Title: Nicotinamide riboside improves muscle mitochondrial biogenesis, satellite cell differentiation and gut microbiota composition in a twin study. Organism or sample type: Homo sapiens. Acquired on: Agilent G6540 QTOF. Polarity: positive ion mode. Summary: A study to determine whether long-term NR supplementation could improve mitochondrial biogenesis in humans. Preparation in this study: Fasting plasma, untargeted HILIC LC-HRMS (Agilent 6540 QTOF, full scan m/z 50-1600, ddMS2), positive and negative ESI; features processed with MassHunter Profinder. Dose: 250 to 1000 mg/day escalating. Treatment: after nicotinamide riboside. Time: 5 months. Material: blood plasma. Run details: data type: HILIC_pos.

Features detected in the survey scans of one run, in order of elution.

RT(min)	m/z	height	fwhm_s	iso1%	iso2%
5.67	144.064	1.1e3	4	-	-
5.67	360.323	7.4e2	4	-	-
5.67	361.018	5.4e2	6	-	-
5.67	339.037	5.3e2	13	-	-
5.67	213.196	4.5e2	11	-	-
5.68	571.459	5.3e2	7	-	-
5.69	277.090	2.2e3	2	-	-
5.69	161.128	1.3e3	3	-	-
5.69	468.389	1.3e3	87	-	-
5.69	90.055	1.0e3	3	-	-
5.69	189.124	1.0e3	4	-	-
5.69	380.340	8.4e2	5	-	-
5.69	217.155	8.2e2	3	-	-
5.69	336.318	6.2e2	4	-	-
5.69	316.321	5.2e2	16	-	-
5.69	174.123	4.5e2	6	-	-
5.70	103.955	2.4e3	51	-	-
5.70	129.066	2.1e3	2	-	-
5.70	191.073	1.1e3	4	-	-
5.70	272.232	4.1e2	3	-	-
5.70	438.131	4.0e2	5	-	-
5.71	482.405	2.2e3	101	-	-
5.71	196.127	4.1e2	9	-	-
5.71	702.537	4.0e2	22	-	-
5.72	56.049	9.7e2	5	-	-
5.72	784.525	9.0e2	7	48	-
5.72	244.190	7.8e2	4	-	-
5.72	80.948	6.9e2	9	-	-
5.72	394.165	6.7e2	7	-	-
5.72	425.366	5.9e2	15	-	-
5.72	251.149	5.6e2	4	-	-
5.72	409.374	5.3e2	5	-	-
5.72	165.111	5.0e2	4	-	-
5.72	141.102	4.6e2	6	-	-
5.72	309.225	4.3e2	19	-	-
5.72	276.196	4.2e2	11	-	-
5.72	615.484	4.1e2	17	-	-
5.73	317.056	1.2e3	8	32	-
5.73	648.337	5.7e2	2	-	-
5.73	134.967	4.4e2	3	-	-
5.73	460.111	3.9e2	4	-	-
5.73	279.159	3.9e2	9	-	-
5.73	145.076	3.8e2	6	-	-
5.74	212.145	8.3e2	7	-	-
5.74	199.126	7.0e2	5	-	-
5.74	243.287	3.9e2	7	-	-
5.75	105.073	7.5e2	4	-	-
5.75	336.313	6.6e2	6	-	-
5.75	295.211	3.9e2	14	-	-
5.76	125.107	1.7e3	31	-	-
5.76	664.460	6.0e2	5	-	-
5.76	237.171	4.6e2	6	-	-
5.77	105.954	9.9e2	12	-	-
5.77	527.434	7.8e2	47	-	-
5.78	130.159	2.0e3	47	-	-
5.78	249.156	2.0e3	2	-	-
5.78	136.048	1.9e3	2	-	-
5.78	114.066	1.1e3	6	-	-
5.78	284.295	1.1e3	18	-	-
5.78	170.033	9.6e2	2	-	-
5.78	176.041	7.0e2	4	-	-
5.78	794.524	6.1e2	2	52	-
5.78	219.136	4.9e2	6	-	-
5.79	159.113	1.4e3	2	-	-
5.80	383.396	7.8e2	9	-	-
5.80	243.290	5.3e2	7	-	-
5.80	237.233	3.9e2	16	-	-
5.81	435.320	7.4e2	6	-	-
5.81	497.426	4.2e2	11	-	-
5.82	212.104	1.3e3	2	-	-
5.82	247.141	6.5e2	3	-	-
5.82	266.223	5.9e2	5	-	-
5.82	124.040	5.1e2	9	-	-
5.83	288.290	1.3e3	82	-	-
5.83	439.383	8.5e2	19	-	-
5.83	142.096	5.6e2	2	-	-
5.83	311.313	5.2e2	6	-	-
5.83	257.222	5.1e2	4	-	-
5.83	114.091	4.4e2	6	-	-
5.83	210.159	4.1e2	9	-	-
5.84	180.087	1.3e3	6	-	-
5.84	384.348	1.1e3	2	27	-
5.84	382.379	1.1e3	4	-	-
5.84	138.059	1.0e3	4	-	-
5.84	161.092	9.4e2	3	-	-
5.84	244.191	9.2e2	4	-	-
5.84	114.055	9.0e2	5	-	-
5.84	203.102	8.7e2	7	-	-
5.84	752.504	6.4e2	4	-	-
5.84	112.039	5.2e2	3	-	-
5.84	203.062	4.4e2	12	-	-
5.84	144.103	4.1e2	5	-	-
5.85	157.170	1.3e3	31	-	-
5.85	394.165	1.0e3	3	21	-
5.85	537.534	8.0e2	9	-	-
5.85	239.149	7.8e2	24	-	-
5.85	453.397	5.3e2	16	-	-
5.85	361.018	3.9e2	5	-	-
5.86	211.107	1.3e3	3	-	-
5.86	377.324	8.1e2	4	-	-
5.86	571.461	5.9e2	18	-	-
5.86	416.146	5.1e2	5	-	-
5.86	125.985	5.0e2	7	-	-
5.86	213.196	4.6e2	4	-	-
5.86	134.018	3.9e2	4	-	-
5.87	226.159	7.0e2	12	-	-
5.87	565.566	5.7e2	12	-	-
5.87	600.471	5.1e2	11	-	-
5.87	166.086	4.4e2	7	-	-
5.89	350.326	1.2e3	26	-	-
5.89	496.420	1.1e3	55	-	-
5.89	276.195	6.9e2	7	-	-
5.89	584.473	6.5e2	46	-	-
5.89	212.142	5.7e2	5	-	-
5.89	336.321	5.5e2	5	-	-
5.89	173.078	4.2e2	5	-	-
5.90	377.328	6.7e2	10	-	-
5.90	312.325	4.8e2	43	-	-
5.90	378.324	4.7e2	6	-	-
5.91	173.029	9.3e2	3	-	-
5.91	791.512	7.2e2	2	-	-
5.91	222.110	5.7e2	3	-	-
5.91	541.449	4.8e2	7	-	-
5.91	322.286	4.5e2	9	-	-
5.92	247.093	2.0e3	2	-	-
5.92	123.055	4.4e2	6	-	-
5.92	381.343	3.9e2	3	-	-
5.93	146.081	6.8e2	9	-	-
5.93	193.142	6.0e2	23	-	-
5.93	383.399	5.5e2	6	-	-
5.93	339.036	3.9e2	11	-	-
5.94	227.175	7.0e2	23	-	-
5.94	181.169	3.9e2	6	-	-
5.95	116.071	1.4e3	8	-	-
5.95	150.111	5.2e2	4	-	-
5.95	237.170	4.8e2	7	-	-
5.96	261.145	1.4e3	3	-	-
5.96	198.160	1.1e3	8	-	-
5.96	708.502	5.2e2	12	-	-
5.96	628.499	4.2e2	29	-	-
5.97	58.065	5.6e2	6	-	-
5.97	90.935	4.5e2	29	-	-
5.97	392.291	4.5e2	4	-	-
5.98	171.076	9.7e2	10	-	-
5.98	136.112	6.5e2	6	-	-
5.98	195.185	5.5e2	8	-	-
5.98	282.279	4.9e2	23	-	-
5.98	309.227	4.5e2	7	-	-
5.98	458.096	4.4e2	4	-	-
5.99	56.049	2.2e3	3	-	-
5.99	570.457	1.4e3	95	-	-
5.99	189.087	7.4e2	8	-	-
5.99	147.076	7.4e2	4	-	-
5.99	782.510	6.6e2	2	-	-
5.99	572.238	5.0e2	11	-	-
6.00	164.029	1.7e3	4	-	-
6.00	173.091	1.4e3	2	-	-
6.00	176.104	1.3e3	3	-	-
6.00	212.174	5.1e2	10	-	-
6.01	336.322	4.5e2	6	-	-
6.01	358.366	3.9e2	27	-	-
6.02	197.090	2.0e3	3	-	-
6.02	428.335	6.4e2	10	-	-
6.02	243.205	4.8e2	4	-	-
6.02	333.299	3.8e2	10	-	-
6.03	483.409	1.0e3	7	-	-
6.03	203.113	8.0e2	10	-	-
6.03	236.148	6.9e2	2	-	-
6.03	229.198	6.1e2	12	-	-
6.03	114.064	4.6e2	10	-	-
6.04	663.454	1.3e3	30	-	-
6.04	644.495	4.1e2	42	-	-
6.04	123.054	4.0e2	4	-	-
6.05	184.072	1.0e3	4	-	-
6.06	276.197	7.8e2	16	-	-
6.07	435.322	9.6e2	10	-	-
6.07	112.039	7.0e2	4	-	-
6.07	358.094	4.2e2	7	-	-
6.07	237.166	3.9e2	5	-	-
6.07	143.154	3.9e2	21	-	-
6.07	181.170	3.9e2	14	-	-
6.09	125.986	5.6e2	13	-	-
6.09	708.507	5.5e2	14	-	-
6.09	409.372	5.2e2	6	-	-
6.10	64.016	1.7e3	16	-	-
6.10	176.103	5.5e2	6	-	-
6.11	272.233	6.2e2	18	-	-
6.11	279.686	6.2e2	4	-	-
6.11	226.161	5.2e2	6	-	-
6.11	138.057	4.8e2	15	-	-
6.11	161.093	4.8e2	5	-	-
6.11	148.096	4.3e2	7	-	-
6.11	242.223	3.8e2	6	-	-
6.12	367.150	2.3e3	2	-	-
6.12	225.130	7.4e2	5	-	-
6.12	276.193	5.9e2	7	-	-
6.12	707.488	5.6e2	22	-	-
6.12	250.178	4.6e2	15	-	-
6.12	398.373	4.4e2	4	-	-
6.12	279.157	4.3e2	4	-	-
